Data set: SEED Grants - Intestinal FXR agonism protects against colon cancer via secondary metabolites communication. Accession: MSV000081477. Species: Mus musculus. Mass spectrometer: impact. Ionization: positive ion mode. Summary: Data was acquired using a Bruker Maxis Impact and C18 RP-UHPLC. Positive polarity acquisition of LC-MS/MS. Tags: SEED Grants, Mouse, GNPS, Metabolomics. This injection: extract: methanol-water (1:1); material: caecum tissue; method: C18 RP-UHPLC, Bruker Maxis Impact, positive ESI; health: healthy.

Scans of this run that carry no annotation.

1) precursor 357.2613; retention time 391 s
m/z 357.258 Th, 100; 210.923 Th, 12; 119.084 Th, 9; 181.120 Th, 8; 327.081 Th, 8; 175.081 Th, 7; 158.080 Th, 7; 275.011 Th, 7; 310.311 Th, 7; 81.070 Th, 7; 301.186 Th, 5; 165.091 Th, 5; 199.081 Th, 5; 175.173 Th, 5; 266.289 Th, 5; 223.143 Th, 5; 280.965 Th, 5; 134.993 Th, 5; 95.046 Th, 5; 144.960 Th, 5; 322.301 Th, 5; 123.058 Th, 4; 187.153 Th, 4; 201.009 Th, 4; 355.257 Th, 4

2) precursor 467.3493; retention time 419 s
m/z 467.351 Th, 100; 151.074 Th, 23; 155.012 Th, 21; 409.356 Th, 9; 95.088 Th, 8; 163.145 Th, 7; 465.226 Th, 7; 149.095 Th, 7; 310.314 Th, 6; 407.326 Th, 6; 464.298 Th, 6; 465.326 Th, 6; 159.116 Th, 6; 343.667 Th, 5; 339.279 Th, 5; 386.338 Th, 5; 215.176 Th, 5; 163.167 Th, 5; 235.090 Th, 5; 192.110 Th, 4; 205.159 Th, 4; 339.240 Th, 4; 108.057 Th, 4; 257.063 Th, 4; 252.997 Th, 4; 159.085 Th, 4; 147.123 Th, 4; 204.145 Th, 4

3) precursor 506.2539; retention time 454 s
m/z 105.071 Th, 100; 249.113 Th, 60; 119.049 Th, 17; 106.074 Th, 13; 121.068 Th, 8; 465.339 Th, 6; 111.042 Th, 6; 103.056 Th, 6; 250.115 Th, 4; 335.188 Th, 4; 137.062 Th, 4; 113.066 Th, 3; 369.165 Th, 3; 489.221 Th, 3; 129.055 Th, 3; 157.102 Th, 3; 158.105 Th, 3; 119.087 Th, 3; 85.029 Th, 3; 93.070 Th, 3; 171.080 Th, 3; 163.075 Th, 3; 167.089 Th, 2; 191.066 Th, 2; 145.070 Th, 2; 131.087 Th, 2; 170.993 Th, 2

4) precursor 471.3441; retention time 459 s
m/z 471.343 Th, 100; 321.276 Th, 63; 322.280 Th, 20; 323.280 Th, 7; 240.268 Th, 6; 203.182 Th, 6; 107.055 Th, 5; 344.193 Th, 5; 456.271 Th, 5; 183.106 Th, 5; 311.298 Th, 4; 147.043 Th, 4; 147.123 Th, 4; 122.017 Th, 4; 95.078 Th, 4; 151.009 Th, 4; 261.030 Th, 4; 177.163 Th, 4; 285.070 Th, 4; 213.084 Th, 4; 211.156 Th, 4; 263.196 Th, 4; 308.333 Th, 4; 373.972 Th, 4; 449.338 Th, 4; 132.969 Th, 3; 188.067 Th, 3; 133.105 Th, 3

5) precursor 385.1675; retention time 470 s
m/z 140.985 Th, 100; 191.001 Th, 58; 209.010 Th, 55; 166.998 Th, 51; 189.011 Th, 41; 155.001 Th, 40; 176.985 Th, 38; 215.032 Th, 36; 205.017 Th, 33; 172.993 Th, 32; 186.988 Th, 31; 217.016 Th, 29; 158.996 Th, 29; 142.979 Th, 29; 229.055 Th, 28; 132.996 Th, 27; 153.992 Th, 26; 193.011 Th, 23; 168.997 Th, 23; 143.000 Th, 22; 161.011 Th, 22; 217.039 Th, 20; 170.994 Th, 20; 178.980 Th, 20; 158.974 Th, 20; 201.017 Th, 19; 204.991 Th, 19; 181.012 Th, 19

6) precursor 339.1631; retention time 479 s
m/z 189.006 Th, 100; 337.205 Th, 58; 191.002 Th, 50; 170.997 Th, 48; 174.990 Th, 48; 143.000 Th, 33; 176.988 Th, 32; 199.024 Th, 29; 185.009 Th, 28; 140.984 Th, 28; 201.003 Th, 27; 199.003 Th, 25; 161.011 Th, 24; 153.995 Th, 24; 153.021 Th, 23; 132.996 Th, 22; 172.990 Th, 21; 155.001 Th, 21; 149.010 Th, 20; 151.007 Th, 20; 128.985 Th, 19; 159.006 Th, 17; 183.031 Th, 17; 166.999 Th, 16; 169.014 Th, 16; 142.980 Th, 15; 187.011 Th, 14; 163.006 Th, 13

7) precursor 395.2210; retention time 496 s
m/z 189.005 Th, 100; 174.991 Th, 91; 177.006 Th, 51; 170.994 Th, 37; 173.009 Th, 34; 116.984 Th, 30; 181.054 Th, 30; 191.004 Th, 28; 185.010 Th, 26; 176.986 Th, 25; 157.016 Th, 24; 203.021 Th, 19; 145.019 Th, 19; 156.980 Th, 19; 158.996 Th, 18; 199.025 Th, 18; 142.998 Th, 18; 187.025 Th, 17; 148.963 Th, 16; 201.019 Th, 16; 131.001 Th, 13; 163.031 Th, 13; 195.067 Th, 13; 161.013 Th, 13; 367.199 Th, 13; 205.021 Th, 13; 140.987 Th, 12; 313.164 Th, 12

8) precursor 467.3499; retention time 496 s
m/z 172.049 Th, 100; 319.259 Th, 97; 449.337 Th, 96; 300.230 Th, 80; 151.073 Th, 78; 165.091 Th, 62; 232.011 Th, 56; 409.347 Th, 53; 145.967 Th, 50; 156.022 Th, 50; 257.227 Th, 50; 348.980 Th, 48; 442.087 Th, 48; 213.091 Th, 47; 270.928 Th, 46; 202.028 Th, 45; 201.125 Th, 44; 266.943 Th, 44; 223.901 Th, 43; 285.952 Th, 43; 348.826 Th, 43; 150.003 Th, 42; 164.160 Th, 42; 161.124 Th, 40; 351.932 Th, 40; 211.948 Th, 40; 441.812 Th, 40; 282.080 Th, 39

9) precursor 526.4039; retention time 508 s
m/z 142.027 Th, 100; 184.075 Th, 24; 135.118 Th, 15; 372.216 Th, 12; 341.296 Th, 12; 218.116 Th, 8; 375.219 Th, 8; 225.966 Th, 8; 244.106 Th, 8; 140.006 Th, 8; 244.879 Th, 7; 137.151 Th, 7; 269.231 Th, 7; 310.839 Th, 7; 211.940 Th, 7; 323.101 Th, 7; 217.020 Th, 7; 327.173 Th, 7; 421.187 Th, 7; 233.225 Th, 7; 513.351 Th, 7; 122.033 Th, 6; 249.261 Th, 6; 312.162 Th, 6; 148.121 Th, 6; 159.113 Th, 6; 209.097 Th, 6; 380.299 Th, 6

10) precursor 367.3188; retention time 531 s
m/z 367.319 Th, 100; 365.305 Th, 10; 109.100 Th, 8; 267.080 Th, 7; 231.044 Th, 7; 184.893 Th, 6; 222.100 Th, 6; 137.137 Th, 5; 201.171 Th, 5; 225.056 Th, 5; 301.233 Th, 5; 323.209 Th, 5; 324.217 Th, 5

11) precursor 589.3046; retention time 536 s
m/z 301.156 Th, 100; 587.549 Th, 73; 302.159 Th, 28; 273.160 Th, 14; 303.156 Th, 13; 257.160 Th, 8; 587.425 Th, 7; 515.274 Th, 6; 459.377 Th, 5; 320.071 Th, 5; 553.456 Th, 5; 230.149 Th, 4; 176.077 Th, 4; 209.102 Th, 4; 325.229 Th, 4; 587.693 Th, 4; 268.820 Th, 4; 310.246 Th, 4; 433.433 Th, 4; 451.250 Th, 4; 310.980 Th, 4; 274.066 Th, 4; 288.146 Th, 4; 367.714 Th, 4; 165.863 Th, 4; 450.793 Th, 4; 162.904 Th, 4; 135.079 Th, 4

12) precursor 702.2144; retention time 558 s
m/z 355.070 Th, 100; 359.029 Th, 55; 299.063 Th, 53; 223.065 Th, 50; 356.070 Th, 36; 285.010 Th, 30; 429.089 Th, 25; 225.046 Th, 24; 371.102 Th, 21; 373.082 Th, 20; 281.055 Th, 16; 357.072 Th, 14; 300.064 Th, 14; 341.017 Th, 13; 430.088 Th, 12; 360.029 Th, 12; 167.055 Th, 11; 303.020 Th, 11; 361.025 Th, 9; 224.063 Th, 8; 239.095 Th, 7; 372.103 Th, 7; 301.062 Th, 6; 304.024 Th, 6; 297.082 Th, 6; 266.999 Th, 6; 286.006 Th, 6; 226.046 Th, 6

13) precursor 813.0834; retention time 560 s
m/z 447.290 Th, 100; 505.335 Th, 89; 117.092 Th, 86; 621.418 Th, 81; 679.465 Th, 67; 175.133 Th, 63; 389.250 Th, 56; 233.176 Th, 53; 737.503 Th, 45; 795.540 Th, 38; 506.339 Th, 36; 371.237 Th, 32; 563.378 Th, 31; 142.938 Th, 30; 738.517 Th, 29; 448.297 Th, 27; 561.359 Th, 26; 425.310 Th, 25; 309.230 Th, 25; 796.548 Th, 23; 157.126 Th, 22; 503.319 Th, 22; 680.461 Th, 22; 302.712 Th, 21; 99.083 Th, 20; 372.244 Th, 20; 797.551 Th, 20; 184.073 Th, 19

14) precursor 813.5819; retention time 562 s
m/z 447.297 Th, 100; 175.136 Th, 50; 563.377 Th, 49; 621.422 Th, 39; 505.330 Th, 39; 117.090 Th, 38; 233.171 Th, 36; 313.193 Th, 33; 389.247 Th, 30; 622.419 Th, 30; 795.560 Th, 28; 796.571 Th, 26; 679.460 Th, 24; 561.369 Th, 23; 680.481 Th, 22; 291.218 Th, 20; 737.522 Th, 20; 390.251 Th, 19; 506.348 Th, 18; 331.206 Th, 17; 215.160 Th, 15; 477.094 Th, 15; 503.319 Th, 14; 565.384 Th, 14; 407.296 Th, 14; 620.404 Th, 14; 314.199 Th, 13; 135.100 Th, 13

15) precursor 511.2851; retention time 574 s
m/z 142.940 Th, 100; 494.363 Th, 19; 326.791 Th, 15; 252.855 Th, 14; 230.031 Th, 13; 149.133 Th, 12; 285.821 Th, 12; 209.084 Th, 12; 339.257 Th, 11; 314.253 Th, 11; 356.220 Th, 11; 145.012 Th, 10; 117.964 Th, 10; 426.299 Th, 10; 450.293 Th, 10; 158.019 Th, 10; 180.871 Th, 10; 188.123 Th, 10; 208.206 Th, 10; 216.072 Th, 10; 347.067 Th, 10; 437.106 Th, 10; 91.052 Th, 10; 232.979 Th, 10; 256.258 Th, 9; 259.246 Th, 9; 242.250 Th, 9; 280.188 Th, 9

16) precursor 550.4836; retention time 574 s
m/z 550.483 Th, 100; 250.251 Th, 18; 282.282 Th, 18; 142.937 Th, 12; 262.252 Th, 9; 305.081 Th, 8; 548.541 Th, 6; 135.120 Th, 6; 112.051 Th, 6; 283.294 Th, 5; 209.004 Th, 5; 192.052 Th, 5; 203.937 Th, 5; 281.283 Th, 5; 355.029 Th, 5; 135.078 Th, 5; 141.053 Th, 5; 269.007 Th, 5; 450.652 Th, 5; 306.154 Th, 5; 317.995 Th, 5; 265.198 Th, 5; 548.359 Th, 5; 274.028 Th, 4; 145.908 Th, 4; 280.263 Th, 4; 163.077 Th, 4; 433.071 Th, 4

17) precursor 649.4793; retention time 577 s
m/z 649.477 Th, 100; 421.269 Th, 24; 562.453 Th, 13; 164.921 Th, 8; 631.462 Th, 7; 159.132 Th, 6; 187.144 Th, 5; 631.509 Th, 5; 407.246 Th, 4; 371.251 Th, 4; 353.271 Th, 4; 238.920 Th, 4; 379.085 Th, 4; 417.283 Th, 4; 353.958 Th, 4; 416.166 Th, 4; 334.232 Th, 4; 632.468 Th, 3; 142.940 Th, 3; 195.127 Th, 3; 294.916 Th, 3; 617.340 Th, 3; 233.089 Th, 3; 542.257 Th, 3; 352.925 Th, 3; 563.448 Th, 3; 422.270 Th, 3; 631.641 Th, 3

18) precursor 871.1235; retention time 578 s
m/z 621.425 Th, 100; 563.375 Th, 70; 505.336 Th, 68; 117.092 Th, 65; 795.547 Th, 58; 679.461 Th, 57; 447.297 Th, 57; 175.133 Th, 52; 233.173 Th, 48; 853.592 Th, 42; 737.503 Th, 39; 389.247 Th, 37; 622.415 Th, 34; 215.144 Th, 33; 291.217 Th, 31; 796.553 Th, 30; 108.085 Th, 29; 506.340 Th, 26; 443.315 Th, 23; 793.523 Th, 23; 273.188 Th, 22; 854.597 Th, 22; 545.363 Th, 18; 680.469 Th, 18; 184.883 Th, 18; 448.310 Th, 18; 176.136 Th, 18; 195.148 Th, 17

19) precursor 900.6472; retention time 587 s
m/z 621.423 Th, 100; 175.135 Th, 93; 505.330 Th, 78; 679.459 Th, 66; 564.495 Th, 65; 117.091 Th, 57; 233.176 Th, 53; 564.376 Th, 50; 680.461 Th, 45; 737.510 Th, 43; 563.378 Th, 42; 738.507 Th, 40; 447.287 Th, 40; 622.425 Th, 39; 503.313 Th, 38; 389.252 Th, 37; 853.601 Th, 35; 796.554 Th, 32; 291.210 Th, 32; 795.539 Th, 30; 331.204 Th, 27; 371.241 Th, 25; 854.593 Th, 25; 506.346 Th, 20; 735.487 Th, 17; 565.494 Th, 17; 177.117 Th, 16; 706.492 Th, 16

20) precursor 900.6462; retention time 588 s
m/z 564.499 Th, 100; 563.376 Th, 82; 621.422 Th, 69; 679.459 Th, 53; 233.174 Th, 50; 505.340 Th, 48; 389.256 Th, 45; 565.500 Th, 44; 157.124 Th, 44; 795.546 Th, 43; 737.510 Th, 41; 175.134 Th, 40; 447.292 Th, 38; 853.585 Th, 31; 854.586 Th, 27; 117.092 Th, 27; 448.303 Th, 27; 564.375 Th, 25; 738.510 Th, 24; 244.167 Th, 23; 215.168 Th, 23; 331.206 Th, 22; 159.139 Th, 19; 680.459 Th, 19; 425.318 Th, 18; 739.502 Th, 18; 506.341 Th, 17; 622.441 Th, 16

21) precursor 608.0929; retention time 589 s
m/z 505.336 Th, 100; 447.295 Th, 60; 389.247 Th, 53; 545.374 Th, 51; 563.374 Th, 48; 351.231 Th, 46; 525.346 Th, 43; 175.136 Th, 40; 313.193 Th, 36; 390.251 Th, 36; 371.241 Th, 34; 564.383 Th, 31; 506.351 Th, 29; 496.336 Th, 26; 233.180 Th, 25; 603.397 Th, 24; 331.227 Th, 24; 438.792 Th, 21; 554.376 Th, 20; 579.375 Th, 19; 352.225 Th, 19; 438.290 Th, 18; 564.969 Th, 17; 382.146 Th, 17; 471.268 Th, 17; 524.847 Th, 16

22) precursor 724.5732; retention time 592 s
m/z 724.570 Th, 100; 557.256 Th, 6; 558.248 Th, 4; 203.053 Th, 4; 469.332 Th, 4; 253.026 Th, 3; 314.230 Th, 3; 483.357 Th, 3; 721.481 Th, 3; 565.343 Th, 3; 211.143 Th, 3; 132.982 Th, 3; 220.916 Th, 3; 721.545 Th, 2; 246.996 Th, 2; 523.093 Th, 2; 707.566 Th, 2; 173.139 Th, 2; 164.921 Th, 2; 563.330 Th, 2; 692.816 Th, 2; 341.163 Th, 2; 324.101 Th, 2; 258.120 Th, 2

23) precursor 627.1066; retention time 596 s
m/z 563.373 Th, 100; 624.038 Th, 98; 447.295 Th, 97; 622.418 Th, 96; 389.246 Th, 92; 505.336 Th, 90; 621.415 Th, 83; 175.134 Th, 72; 117.090 Th, 68; 506.342 Th, 56; 525.354 Th, 53; 542.011 Th, 49; 409.258 Th, 48; 371.238 Th, 46; 379.238 Th, 40; 380.245 Th, 40; 233.183 Th, 36; 331.208 Th, 36; 390.250 Th, 36; 195.803 Th, 35; 496.332 Th, 32; 197.121 Th, 28; 467.313 Th, 28; 564.382 Th, 27; 223.065 Th, 27; 496.855 Th, 27; 583.881 Th, 27; 619.412 Th, 27

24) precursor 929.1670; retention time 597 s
m/z 621.421 Th, 100; 117.088 Th, 64; 505.341 Th, 60; 175.132 Th, 59; 679.461 Th, 53; 215.167 Th, 39; 563.373 Th, 39; 313.203 Th, 37; 233.172 Th, 35; 447.294 Th, 34; 389.251 Th, 34; 622.432 Th, 30; 738.511 Th, 28; 561.363 Th, 27; 796.552 Th, 27; 795.548 Th, 27; 795.591 Th, 25; 737.498 Th, 24; 911.631 Th, 24; 853.603 Th, 22; 854.587 Th, 21; 680.467 Th, 21; 331.250 Th, 19; 929.175 Th, 17; 115.069 Th, 17; 661.443 Th, 17; 371.229 Th, 16; 186.120 Th, 16

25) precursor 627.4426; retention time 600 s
m/z 447.292 Th, 100; 621.422 Th, 71; 505.339 Th, 71; 389.254 Th, 58; 563.377 Th, 40; 313.201 Th, 40; 624.035 Th, 31; 175.135 Th, 30; 438.293 Th, 27; 438.789 Th, 27; 622.417 Th, 26; 299.064 Th, 26; 625.484 Th, 24; 525.352 Th, 20; 545.383 Th, 20; 380.249 Th, 19; 115.074 Th, 18; 380.739 Th, 18; 503.321 Th, 18; 448.293 Th, 18; 506.347 Th, 17; 255.151 Th, 17; 496.331 Th, 17; 574.400 Th, 17; 467.318 Th, 17; 487.327 Th, 16; 117.094 Th, 14; 621.476 Th, 14

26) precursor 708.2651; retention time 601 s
m/z 667.237 Th, 100; 669.237 Th, 48; 668.241 Th, 36; 670.243 Th, 13; 651.202 Th, 10; 653.200 Th, 8; 668.737 Th, 7; 687.243 Th, 7; 671.218 Th, 7; 685.250 Th, 6; 708.259 Th, 6; 333.066 Th, 5; 433.110 Th, 3; 686.250 Th, 3; 667.742 Th, 3; 672.228 Th, 3; 389.252 Th, 3; 555.115 Th, 3; 284.811 Th, 3; 434.123 Th, 3; 471.333 Th, 3; 335.070 Th, 2; 579.510 Th, 2; 141.047 Th, 2; 393.290 Th, 2; 580.516 Th, 2; 477.162 Th, 2

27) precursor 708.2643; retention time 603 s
m/z 667.238 Th, 100; 669.236 Th, 51; 668.240 Th, 36; 651.208 Th, 13; 471.341 Th, 10; 670.236 Th, 10; 685.249 Th, 10; 668.743 Th, 8; 667.745 Th, 5; 433.123 Th, 4; 333.068 Th, 4; 686.252 Th, 4; 708.269 Th, 4; 687.244 Th, 4; 671.228 Th, 4; 417.115 Th, 3; 223.053 Th, 3; 579.516 Th, 3; 472.348 Th, 2; 667.342 Th, 2; 653.206 Th, 2; 611.176 Th, 2; 317.038 Th, 2

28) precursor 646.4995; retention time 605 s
m/z 578.515 Th, 100; 579.515 Th, 31; 447.292 Th, 13; 505.340 Th, 13; 563.381 Th, 11; 389.254 Th, 11; 621.427 Th, 10; 580.517 Th, 8; 525.343 Th, 8; 564.377 Th, 8; 468.310 Th, 6; 496.326 Th, 6; 622.432 Th, 5; 175.136 Th, 5; 506.336 Th, 5; 612.443 Th, 5; 438.294 Th, 4; 429.277 Th, 4; 448.300 Th, 4; 545.879 Th, 4; 487.327 Th, 3; 561.366 Th, 3; 233.174 Th, 3; 467.314 Th, 3; 641.430 Th, 3; 643.507 Th, 3; 590.497 Th, 3; 329.200 Th, 3

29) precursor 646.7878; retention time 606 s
m/z 578.513 Th, 100; 563.375 Th, 47; 447.291 Th, 45; 579.513 Th, 44; 621.422 Th, 37; 505.334 Th, 23; 389.251 Th, 21; 438.288 Th, 15; 175.131 Th, 14; 496.328 Th, 14; 331.215 Th, 13; 467.802 Th, 13; 380.238 Th, 13; 467.321 Th, 12; 117.089 Th, 12; 409.773 Th, 12; 351.218 Th, 11; 448.301 Th, 11; 408.270 Th, 11; 580.523 Th, 11; 554.381 Th, 11; 506.337 Th, 10; 371.242 Th, 10; 429.283 Th, 9; 564.382 Th, 9; 390.256 Th, 9; 525.845 Th, 8; 565.367 Th, 8

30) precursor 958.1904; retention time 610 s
m/z 679.460 Th, 100; 563.372 Th, 94; 737.510 Th, 80; 447.298 Th, 71; 273.186 Th, 57; 108.089 Th, 55; 621.421 Th, 51; 157.123 Th, 42; 795.553 Th, 42; 505.342 Th, 39; 561.347 Th, 34; 680.463 Th, 34; 449.294 Th, 32; 448.295 Th, 29; 135.107 Th, 28; 368.742 Th, 27; 445.282 Th, 27; 512.009 Th, 27; 215.165 Th, 26; 236.214 Th, 26; 139.120 Th, 26; 389.261 Th, 26; 140.070 Th, 25; 233.176 Th, 24; 912.653 Th, 24; 329.272 Th, 23; 302.215 Th, 22; 911.609 Th, 22
